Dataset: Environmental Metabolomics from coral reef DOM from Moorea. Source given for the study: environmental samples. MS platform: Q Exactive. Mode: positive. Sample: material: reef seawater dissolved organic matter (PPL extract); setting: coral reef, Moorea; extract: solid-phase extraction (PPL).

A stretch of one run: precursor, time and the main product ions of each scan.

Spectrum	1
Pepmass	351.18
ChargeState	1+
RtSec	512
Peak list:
105.0698|436
107.0855|569
109.0648|468
109.1011|467
119.0855|512
123.0804|437
133.1014|527
145.1012|513
157.1010|446
159.1169|459
171.1168|480
175.1116|451
203.1066|494
217.1226|442
235.1326|958
259.1325|439
273.1483|492
291.1590|467
301.1433|432
319.1534|712
333.1690|539
351.1787|999
END

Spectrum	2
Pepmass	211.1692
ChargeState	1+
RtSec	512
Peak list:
81.0700|42
93.0700|32
95.0492|51
95.0855|121
97.0648|161
99.0442|55
105.0697|32
107.0853|53
109.0649|67
109.1013|180
113.0598|34
119.0857|70
123.0805|129
133.1011|42
135.1169|30
137.0961|999
151.0753|34
151.1117|54
155.0709|37
155.1067|138
193.1582|28
211.1686|114
END

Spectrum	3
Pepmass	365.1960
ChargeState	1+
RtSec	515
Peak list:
81.0701|219
95.0855|199
107.0855|507
109.0647|181
119.0856|189
125.0961|605
133.1014|186
157.1013|187
159.1170|222
171.1167|202
182.1908|262
185.1325|195
213.1275|203
231.1382|274
255.1749|246
269.1539|191
283.1683|322
287.1640|246
315.1593|214
329.1748|392
347.1856|999
365.1954|371
END

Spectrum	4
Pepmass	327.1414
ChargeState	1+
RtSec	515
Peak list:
81.0700|173
93.0703|164
95.0856|193
105.0699|154
107.0857|189
109.0647|162
109.1011|162
119.0857|177
121.1012|184
123.0806|229
133.1011|175
147.1168|149
161.0962|171
171.1172|146
175.1122|212
189.0912|191
217.1222|235
221.1151|183
235.1309|174
249.1479|164
309.2391|181
327.1438|999
END

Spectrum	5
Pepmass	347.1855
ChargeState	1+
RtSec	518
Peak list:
81.0701|134
95.0855|133
109.1012|145
121.1012|349
133.1010|143
135.0803|147
157.1010|170
159.1167|322
161.1324|153
185.1320|130
201.1272|180
205.1216|176
221.1538|234
227.1429|133
229.1222|186
247.1331|165
269.1537|249
287.1642|195
301.1800|168
315.1580|130
329.1744|249
347.1848|999
END

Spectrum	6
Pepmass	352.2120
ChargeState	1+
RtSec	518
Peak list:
84.0809|202
86.0965|999
93.0699|36
107.0855|49
119.0855|94
121.1012|123
123.1168|50
130.0863|229
132.1018|66
147.0804|65
147.1168|115
165.0911|340
165.1275|173
175.1118|79
183.1017|130
193.1223|205
211.1328|66
221.1174|69
236.1362|41
324.2167|50
335.1853|37
352.2126|588
END

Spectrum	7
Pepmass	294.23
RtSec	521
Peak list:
171.1381|999
259.1692|22
END

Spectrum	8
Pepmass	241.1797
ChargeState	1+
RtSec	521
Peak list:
81.0701|21
93.0700|25
95.0855|36
107.0855|33
109.1010|21
111.0805|20
121.1012|31
125.0961|29
135.1167|21
153.0911|104
163.1120|29
181.1223|24
209.0796|21
209.1538|999
223.1689|26
241.1799|111
END

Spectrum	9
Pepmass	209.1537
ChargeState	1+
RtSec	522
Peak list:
81.0701|60
84.9598|101
93.0700|123
95.0855|74
99.0442|131
107.0856|125
109.0649|82
109.1013|64
111.0805|78
121.1012|93
131.0856|72
133.1013|114
135.0806|104
135.1168|93
149.0600|75
149.0963|144
149.1326|103
151.1120|77
153.0910|292
173.1330|70
191.1429|85
209.1536|999
END

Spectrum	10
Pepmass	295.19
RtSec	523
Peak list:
79.0545|259
81.0701|413
83.0857|267
85.0648|185
91.0543|218
93.0700|248
105.0701|452
107.0856|999
109.0649|654
119.0856|230
121.1012|378
125.0962|210
131.0856|719
133.1013|239
141.0910|280
149.0962|725
159.1170|225
161.0961|215
167.1068|260
203.1070|201
221.1537|214
295.1870|426
END

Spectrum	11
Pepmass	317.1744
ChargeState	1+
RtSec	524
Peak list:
81.0700|165
95.0857|155
105.0703|167
119.0857|203
133.1010|160
145.1011|147
157.1014|209
169.1011|145
173.0965|148
183.1170|138
187.1112|136
197.1330|139
211.1117|150
211.1479|144
215.1070|137
257.1540|214
259.1309|187
271.1689|206
285.1488|186
299.1641|367
299.2003|190
317.1740|999
END

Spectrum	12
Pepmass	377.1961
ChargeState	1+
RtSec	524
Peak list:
81.0700|201
93.0699|216
107.0855|244
119.0856|264
133.1013|236
135.0807|199
145.1015|265
157.1013|231
159.1170|211
161.0962|254
171.1165|218
173.1322|211
187.1111|194
211.1125|223
239.1439|231
285.1482|261
299.1641|290
317.1746|271
327.1591|283
345.1704|333
359.1848|378
377.1950|999
END

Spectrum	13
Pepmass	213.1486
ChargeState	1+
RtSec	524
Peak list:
81.0701|80
83.0857|70
85.0286|171
85.1014|110
93.0700|82
95.0856|80
107.0855|63
109.0649|53
111.0806|47
113.0961|76
121.1012|112
127.0754|999
135.1169|105
139.0753|156
139.1119|94
149.1329|45
153.1273|71
163.1119|58
172.1697|55
181.1223|82
195.1380|525
213.1469|180
END

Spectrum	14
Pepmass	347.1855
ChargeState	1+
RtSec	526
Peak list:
81.0700|232
95.0856|217
107.0856|258
109.0646|165
119.0858|226
133.1012|209
157.1016|163
171.1173|180
173.0963|181
183.1170|175
199.1116|172
227.1070|167
227.1430|177
241.1794|525
255.1382|203
269.1539|268
283.1688|179
287.1646|192
301.1793|181
315.1580|351
329.1742|371
347.1844|999
END

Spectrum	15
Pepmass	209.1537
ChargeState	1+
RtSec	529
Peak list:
81.0700|78
84.9597|172
85.0285|171
93.0700|169
95.0856|119
107.0856|216
109.1013|115
121.1013|163
131.0856|125
133.1015|103
135.0805|197
135.1172|131
149.0961|224
149.1325|159
151.1118|78
153.0912|140
163.1481|119
173.1324|106
177.0912|119
177.1269|78
191.1432|212
209.1534|999
END

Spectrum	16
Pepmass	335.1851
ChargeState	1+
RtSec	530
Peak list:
81.0701|307
95.0856|304
105.0699|292
107.0854|310
119.0856|389
121.1013|335
133.1014|311
145.1014|307
157.1014|315
159.1167|305
173.0960|292
173.1323|317
187.1120|277
201.1275|342
215.1432|277
243.1384|350
257.1536|483
275.1639|340
303.1589|317
317.1747|489
317.2110|379
335.1842|999
END

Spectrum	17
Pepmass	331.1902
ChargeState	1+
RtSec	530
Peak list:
93.0699|190
95.0857|174
107.0856|242
109.0648|190
119.0856|207
121.1010|182
157.1009|172
171.1167|185
183.1173|195
197.1323|217
211.1126|186
225.1284|298
225.1854|183
229.1213|188
239.1435|180
253.1583|164
267.1386|195
271.1697|231
285.1852|222
299.1642|260
313.1796|475
331.1898|999
END

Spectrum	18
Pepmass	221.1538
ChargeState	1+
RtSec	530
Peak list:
85.0650|289
93.0700|999
95.0492|799
95.0857|180
105.0700|214
107.0856|220
119.0856|213
121.1013|117
133.1011|172
143.0857|191
145.1011|135
147.0804|117
147.1169|138
157.1014|140
159.1169|178
161.0964|211
161.1326|275
163.1119|127
175.1481|116
185.1326|299
203.1431|380
221.1535|615
END

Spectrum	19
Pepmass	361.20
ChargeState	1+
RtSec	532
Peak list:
81.0701|212
107.0856|183
109.0648|173
119.0856|184
121.1012|171
133.1010|190
135.0803|191
145.1012|247
157.1009|189
159.1169|252
171.1165|275
187.1481|999
199.1114|193
227.1796|464
241.1213|190
245.1902|411
269.1543|189
283.1694|223
301.1438|185
329.1747|201
343.1899|292
361.2002|896
END

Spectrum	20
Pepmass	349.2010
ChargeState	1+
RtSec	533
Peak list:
95.0857|276
107.0856|374
171.1167|278
173.0960|310
183.1167|310
193.0858|334
197.1325|296
203.1068|465
211.1484|391
219.1018|467
221.1162|303
229.1227|409
247.0965|260
257.1537|919
261.1489|260
271.1692|387
275.1645|400
285.1851|531
303.1950|308
313.1794|376
331.1906|639
349.2011|999
END

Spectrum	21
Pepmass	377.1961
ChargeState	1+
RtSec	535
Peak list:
81.0701|254
93.0699|229
107.0858|291
119.0855|311
121.1012|285
133.1010|281
135.0807|242
145.1017|292
149.0961|254
157.1006|277
159.1172|231
249.1473|296
253.1589|232
257.1541|240
276.1386|292
281.1537|283
299.1643|361
313.1800|299
327.1597|334
345.1699|250
359.1854|398
377.1948|999
END

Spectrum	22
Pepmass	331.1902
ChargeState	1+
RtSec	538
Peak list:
81.0700|109
95.0855|104
107.0856|105
109.1012|325
111.0803|108
111.1168|343
119.0856|133
145.1012|132
157.1016|126
159.0804|297
169.1011|131
185.0962|174
203.0703|135
211.1129|102
225.1638|103
267.1740|134
269.1894|152
271.1692|135
285.1848|176
295.1681|117
313.1793|382
331.1900|999
END

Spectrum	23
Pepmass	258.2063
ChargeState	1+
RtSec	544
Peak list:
81.0699|139
83.0855|100
93.0697|54
95.0854|114
97.0646|41
97.1010|79
107.0854|111
109.1010|34
111.0802|42
121.1010|90
124.1119|29
125.0959|25
131.0853|34
135.1165|27
163.1479|281
173.1322|104
180.1744|300
181.1583|129
191.1427|26
198.1849|51
208.1692|82
226.1799|999
END

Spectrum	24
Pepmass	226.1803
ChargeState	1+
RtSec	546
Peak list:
79.0544|60
81.0701|228
83.0857|201
93.0699|98
95.0856|212
97.0648|63
97.1012|149
100.0757|48
107.0855|182
109.1011|50
111.0806|75
121.1012|155
124.1121|79
135.1168|51
138.1277|64
163.1482|347
173.1326|91
180.1747|743
181.1587|114
198.1853|98
208.1696|77
226.1801|999
END

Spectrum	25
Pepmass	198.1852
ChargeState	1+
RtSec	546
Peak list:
81.0700|199
83.0857|404
86.0601|38
93.0699|161
95.0856|202
96.0890|42
97.0649|129
97.1012|268
100.0758|67
107.0856|146
109.1010|66
111.0803|146
114.0915|155
121.1011|160
123.1168|38
125.0964|47
135.1168|50
163.1484|518
180.1109|48
180.1746|58
181.1579|283
198.1853|999
END

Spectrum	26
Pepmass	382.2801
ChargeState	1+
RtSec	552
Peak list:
105.0699|41
109.1010|23
119.0856|25
131.0854|22
171.1380|999
199.1479|21
209.1325|43
211.1486|28
213.0910|48
227.1430|54
229.1584|21
233.1173|35
237.1273|23
255.1379|207
273.1483|230
287.1645|33
291.1591|47
305.1740|73
315.1585|43
333.1693|51
347.1841|32
365.1959|41
END

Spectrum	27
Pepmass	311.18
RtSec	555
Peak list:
111.0440|44
153.0546|91
154.0685|27
163.1120|20
181.0493|44
181.1223|30
191.1066|60
209.1172|999
219.1016|29
237.1121|804
255.1224|148
293.1749|68
311.1834|48
END

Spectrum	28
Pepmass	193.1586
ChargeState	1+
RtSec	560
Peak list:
79.0544|89
81.0700|302
83.0857|52
85.0649|49
91.0542|145
93.0699|250
95.0855|473
97.0648|85
105.0699|177
107.0855|180
109.1012|262
111.0804|69
119.0856|350
120.0525|68
121.1012|115
133.1012|363
135.1168|128
137.0961|54
147.1169|199
149.1325|206
175.1482|986
193.1585|999
END

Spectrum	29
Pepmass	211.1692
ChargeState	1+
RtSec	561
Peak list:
79.0544|89
81.0700|478
83.0857|337
91.0542|132
93.0699|201
95.0855|999
97.0648|142
97.1012|256
105.0699|142
107.0855|140
109.1012|548
111.0805|92
119.0855|287
133.1012|330
135.1168|92
137.0961|106
147.1169|139
149.1325|106
151.1482|132
175.1482|612
193.1586|247
211.1692|195
END

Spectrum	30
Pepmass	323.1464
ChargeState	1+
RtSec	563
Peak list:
93.0698|6
95.0855|8
105.0698|6
107.0854|7
109.0648|6
109.1009|6
113.0597|6
115.0755|13
116.0788|7
119.0854|6
121.1011|7
147.1165|6
161.0960|5
171.1170|6
193.0845|7
231.1392|7
245.1535|7
251.1253|189
259.1318|7
273.1480|6
291.1584|6
323.1465|999
END

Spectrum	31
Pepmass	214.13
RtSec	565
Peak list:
102.0009|999
141.0005|48
158.0274|29
214.1261|538
END

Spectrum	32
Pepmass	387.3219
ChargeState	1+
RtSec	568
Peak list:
81.0703|56
93.0699|67
95.0854|74
97.0651|67
105.0699|56
107.0857|73
109.0648|43
109.1011|59
115.0867|999
116.0705|98
119.0854|51
121.1012|51
123.0805|51
133.1002|48
145.1008|59
147.1172|53
157.1006|48
188.0530|49
254.2477|47
351.3015|98
369.2064|52
369.3123|102
END

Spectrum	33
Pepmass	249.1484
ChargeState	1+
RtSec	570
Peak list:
119.0856|45
121.1010|12
133.1013|20
147.0804|124
147.1167|12
161.0419|13
161.0962|12
165.0910|38
171.1165|16
173.1325|14
175.0580|14
175.0754|50
175.1112|15
189.0911|11
189.1275|20
189.1638|16
193.0859|68
217.1224|22
221.1538|44
231.1381|44
231.1732|15
249.1486|999
END

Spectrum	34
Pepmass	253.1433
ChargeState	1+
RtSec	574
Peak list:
95.0491|52
95.0856|34
109.1012|39
123.0441|69
137.0598|302
165.0547|322
179.1067|999
193.1223|45
195.1379|72
197.0807|33
221.1175|195
253.1422|77
END

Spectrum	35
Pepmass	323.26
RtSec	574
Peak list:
81.0700|12
93.0698|10
95.0854|14
105.0701|11
107.0856|12
109.0647|10
109.1010|10
115.0754|394
116.0787|244
119.0854|14
121.1011|11
123.0804|11
143.0855|10
145.1009|10
157.1016|11
159.1168|10
161.0962|11
171.1171|10
231.1388|12
245.1543|11
291.1585|15
323.2560|999
END

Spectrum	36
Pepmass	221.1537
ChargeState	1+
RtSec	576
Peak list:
95.0855|27
105.0700|37
107.0856|25
119.0856|70
121.1012|30
123.0803|23
133.1012|119
135.1170|20
145.1013|23
147.1168|47
151.0754|71
159.1167|21
161.0965|31
161.1326|333
163.1117|25
165.0913|27
175.1482|33
179.1430|40
185.1325|24
189.1271|30
203.1431|32
221.1537|999
END

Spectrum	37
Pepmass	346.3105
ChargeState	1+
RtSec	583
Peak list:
81.0699|16
87.0442|57
91.0541|17
93.0698|14
95.0854|17
100.1120|98
105.0698|12
107.0855|12
109.1011|13
114.1278|200
121.1009|13
123.1168|11
135.0804|20
146.1176|66
147.1172|14
163.1120|17
233.1901|246
265.1421|17
284.2934|21
286.1790|28
328.2982|49
346.3105|999
END

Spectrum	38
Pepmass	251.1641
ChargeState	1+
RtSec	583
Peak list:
139.0390|138
149.0420|40
163.0576|42
173.1327|17
177.0730|50
177.0906|24
191.0886|19
195.1016|799
219.1382|16
233.1538|26
251.1651|999
END

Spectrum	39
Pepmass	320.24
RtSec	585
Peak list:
101.0234|11
119.0339|15
129.0182|260
130.0216|131
139.0025|11
140.0059|6
143.0339|69
144.0373|44
157.0133|13
158.0165|8
185.0808|80
186.0842|117
197.1528|7
218.1098|8
275.2366|11
302.2827|9
320.2370|999
END

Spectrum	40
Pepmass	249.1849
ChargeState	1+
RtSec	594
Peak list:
81.0700|41
95.0855|67
107.0855|91
109.1012|46
119.0855|44
121.1011|59
133.1011|108
147.1168|109
161.1325|79
163.1481|144
165.1274|64
171.1168|74
173.1325|112
175.1118|37
177.1637|78
189.1636|106
203.1795|145
207.1743|85
213.1638|360
221.1900|72
231.1743|220
249.1848|999
END

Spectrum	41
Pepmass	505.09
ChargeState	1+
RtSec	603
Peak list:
81.0702|35
91.0575|394
93.0699|29
95.0853|37
105.0699|25
107.0858|43
109.0651|31
109.1012|29
121.1012|29
123.0805|25
133.1014|31
149.0451|85
149.0964|30
167.0556|292
195.0031|23
283.0304|25
299.0613|174
400.9854|104
402.9648|130
418.9954|999
447.3476|28
489.0580|46
END

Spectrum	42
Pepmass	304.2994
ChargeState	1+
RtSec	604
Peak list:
91.0541|474
212.2371|259
304.2990|999
END

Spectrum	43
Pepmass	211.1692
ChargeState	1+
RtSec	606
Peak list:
81.0700|235
83.0493|38
83.0856|265
85.0649|79
85.1013|140
95.0492|88
95.0855|784
97.1012|214
99.0804|53
109.0648|178
109.1012|729
111.1168|61
113.0596|78
123.0804|421
123.1167|306
125.0596|72
127.0753|309
137.0960|157
141.0909|183
155.1065|63
165.1638|340
211.1692|999
END

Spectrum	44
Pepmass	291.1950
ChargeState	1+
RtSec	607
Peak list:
233.1534|41
249.1847|999
291.1966|346
END

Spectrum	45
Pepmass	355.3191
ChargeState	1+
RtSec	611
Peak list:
112.9998|146
131.1066|110
153.0310|10
243.0991|40
355.3188|999
END

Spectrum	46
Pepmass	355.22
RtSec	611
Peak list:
112.9998|999
131.1066|739
153.0311|76
243.0991|270
END

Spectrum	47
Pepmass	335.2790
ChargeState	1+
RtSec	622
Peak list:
81.0701|25
83.0857|38
85.1013|231
89.0598|999
95.0856|30
107.0703|64
107.0854|21
109.1011|22
133.0859|335
151.0962|50
177.1126|62
195.1227|185
233.1536|37
317.3037|44
END

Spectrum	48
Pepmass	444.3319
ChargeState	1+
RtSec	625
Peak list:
87.0442|28
89.0597|652
93.0699|62
119.0491|22
121.0648|605
133.0859|500
147.0804|98
149.0961|22
165.0910|443
177.1124|88
199.0729|29
209.1172|185
227.1278|48
233.1900|171
271.1537|39
277.2158|177
299.1615|22
315.1801|999
321.2422|25
427.3055|265
END

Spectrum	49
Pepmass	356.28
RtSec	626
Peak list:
89.0597|274
93.0698|64
95.0490|23
121.0647|621
133.0858|170
139.0752|68
147.0804|38
165.0910|501
209.1170|39
227.1277|999
END

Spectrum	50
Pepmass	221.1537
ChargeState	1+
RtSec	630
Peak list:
81.0700|46
95.0855|77
105.0699|47
107.0856|130
109.1012|66
119.0856|81
123.0805|54
133.1012|55
135.0805|50
135.1166|47
137.0962|58
147.0804|71
153.0910|300
161.0958|53
161.1324|67
163.1479|113
165.0910|363
179.1430|95
185.1327|54
193.1587|386
203.1433|138
221.1538|999
END

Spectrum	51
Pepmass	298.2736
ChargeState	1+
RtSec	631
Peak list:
81.0701|856
83.0857|470
85.1013|361
93.0699|157
95.0855|999
97.1012|525
109.1012|511
111.1168|239
119.0856|143
121.1012|178
123.1168|262
133.1012|173
137.1325|254
147.1168|156
155.1431|804
161.1325|139
235.2422|129
245.2263|468
253.2525|162
263.2368|462
281.2472|310
298.2770|126
END

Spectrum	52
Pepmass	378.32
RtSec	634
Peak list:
111.0075|14
111.0440|23
115.0752|14
129.0181|675
139.0024|24
143.0702|22
157.0131|55
161.0807|28
185.0807|548
259.1536|106
297.2056|20
378.3155|999
END

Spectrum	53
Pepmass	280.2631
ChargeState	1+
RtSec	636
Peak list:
81.0700|922
83.0856|534
93.0699|251
95.0855|999
97.1012|382
100.0756|176
107.0855|222
109.1012|674
119.0855|261
121.1011|322
123.1167|351
133.1011|378
135.1167|211
147.1167|302
149.0233|297
150.0267|301
161.1325|224
163.1481|170
175.1480|170
245.2262|609
263.2367|572
280.2614|363
END

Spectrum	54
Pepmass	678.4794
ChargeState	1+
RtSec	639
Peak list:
85.1013|196
87.0442|210
89.0598|999
121.0649|169
131.0704|82
133.0860|706
135.0805|51
147.0805|107
149.0963|69
163.1119|48
165.0912|102
175.0967|54
177.1124|187
191.1066|35
209.1176|43
247.2057|233
273.2215|31
291.2317|355
335.2581|61
447.3469|34
661.4532|76
678.4813|50
END

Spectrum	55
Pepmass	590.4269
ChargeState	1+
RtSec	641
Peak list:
85.1014|204
87.0442|138
89.0598|999
93.0700|35
121.0649|265
131.0703|56
133.0860|736
135.0806|53
147.0806|112
149.0963|88
163.1119|60
165.0912|196
177.1124|212
191.1066|40
209.1174|76
247.2057|241
291.2317|397
335.2584|65
447.2575|86
447.3459|35
573.4002|159
590.4220|37
END

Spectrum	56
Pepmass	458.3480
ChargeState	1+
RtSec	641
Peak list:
85.1013|249
87.0442|49
89.0598|891
91.0542|36
93.0699|104
121.0648|846
133.0859|670
135.0804|24
147.0804|117
149.0962|30
163.1119|23
165.0911|549
177.1124|109
209.1173|237
227.1277|59
247.2056|203
271.1536|46
291.2315|216
315.1801|999
335.2580|23
441.3212|212
447.3471|33
END

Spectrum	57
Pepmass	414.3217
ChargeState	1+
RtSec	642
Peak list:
85.1013|214
89.0598|485
91.0542|23
93.0699|82
121.0648|704
133.0859|261
147.0805|66
165.0911|473
177.1123|72
183.1016|45
209.1173|127
227.1278|30
247.2056|60
271.1539|999
291.2314|58
397.2950|66
END

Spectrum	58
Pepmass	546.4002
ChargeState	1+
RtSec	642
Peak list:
85.1013|204
87.0442|105
89.0598|999
93.0700|52
121.0648|420
131.0706|36
133.0860|743
135.0805|95
147.0805|133
149.0963|133
163.1119|80
165.0912|273
177.1125|210
191.1064|34
209.1174|129
247.2058|205
291.2317|384
315.1803|35
335.2592|79
403.2329|241
447.3486|34
529.3742|187
END

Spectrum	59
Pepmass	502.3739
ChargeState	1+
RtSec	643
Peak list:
85.1013|210
87.0442|79
89.0599|999
91.0542|41
93.0700|84
121.0649|588
133.0860|676
135.0805|100
147.0805|137
149.0963|146
163.1119|68
165.0912|450
177.1126|204
209.1174|166
247.2059|165
271.1534|53
275.2005|45
291.2318|346
335.2576|39
359.2069|466
447.3472|45
485.3479|226
END

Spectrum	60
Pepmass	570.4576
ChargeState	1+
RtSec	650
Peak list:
83.0857|33
85.1013|285
87.0442|55
89.0598|999
97.1013|38
99.1168|37
111.1168|43
113.1323|30
117.0910|62
125.1323|27
133.0859|752
177.1122|242
221.1385|47
227.2007|107
271.2624|31
283.1750|40
315.2893|41
327.2009|28
371.2277|111
447.3470|35
553.4316|134
570.4575|31
END
